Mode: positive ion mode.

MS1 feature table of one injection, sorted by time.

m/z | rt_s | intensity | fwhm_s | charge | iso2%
323.088 | 448 | 5.1e1 | 4 | - | -
110.020 | 448 | 2.3e1 | 8 | - | -
147.120 | 449 | 7.0e1 | 12 | - | -
172.000 | 449 | 1.4e1 | 8 | - | -
238.068 | 449 | 3.1e1 | 4 | - | -
112.964 | 450 | 2.0e1 | 5 | - | -
387.177 | 452 | 7.3e1 | 12 | - | -
507.379 | 452 | 6.7e1 | 6 | 1 | -
159.120 | 452 | 5.7e1 | 8 | - | -
369.208 | 452 | 4.6e1 | 2 | - | -
696.403 | 452 | 2.0e1 | 8 | - | -
384.168 | 452 | 1.5e1 | 3 | - | -
177.130 | 452 | 6.8e1 | 10 | - | -
712.410 | 452 | 4.6e1 | 9 | - | -
362.295 | 452 | 3.9e1 | 8 | - | -
489.361 | 452 | 2.9e1 | 4 | - | -
308.091 | 452 | 2.3e1 | 4 | - | -
613.301 | 453 | 5.4e1 | 5 | - | -
130.970 | 453 | 4.5e1 | 7 | - | -
267.071 | 453 | 4.2e1 | 4 | - | -
348.282 | 453 | 4.1e1 | 7 | - | -
1097.563 | 453 | 2.7e1 | 8 | - | -
125.102 | 453 | 1.6e1 | 2 | - | -
607.478 | 453 | 1.5e1 | 4 | - | -
376.313 | 453 | 5.2e1 | 3 | - | -
683.471 | 453 | 4.1e1 | 5 | - | -
167.149 | 453 | 3.3e1 | 5 | - | -
613.311 | 454 | 6.8e1 | 7 | - | -
313.242 | 454 | 1.8e1 | 5 | - | -
253.082 | 454 | 1.4e1 | 4 | - | -
615.323 | 454 | 3.4e1 | 6 | - | -
171.105 | 454 | 2.5e1 | 6 | - | -
111.985 | 455 | 1.8e1 | 5 | - | -
323.092 | 455 | 4.1e1 | 3 | - | -
367.163 | 455 | 3.6e1 | 6 | - | -
278.226 | 456 | 5.7e1 | 7 | - | -
376.320 | 456 | 5.2e1 | 5 | - | -
386.180 | 456 | 2.3e1 | 8 | - | -
151.118 | 456 | 2.1e1 | 6 | - | -
389.175 | 456 | 2.8e1 | 9 | - | -
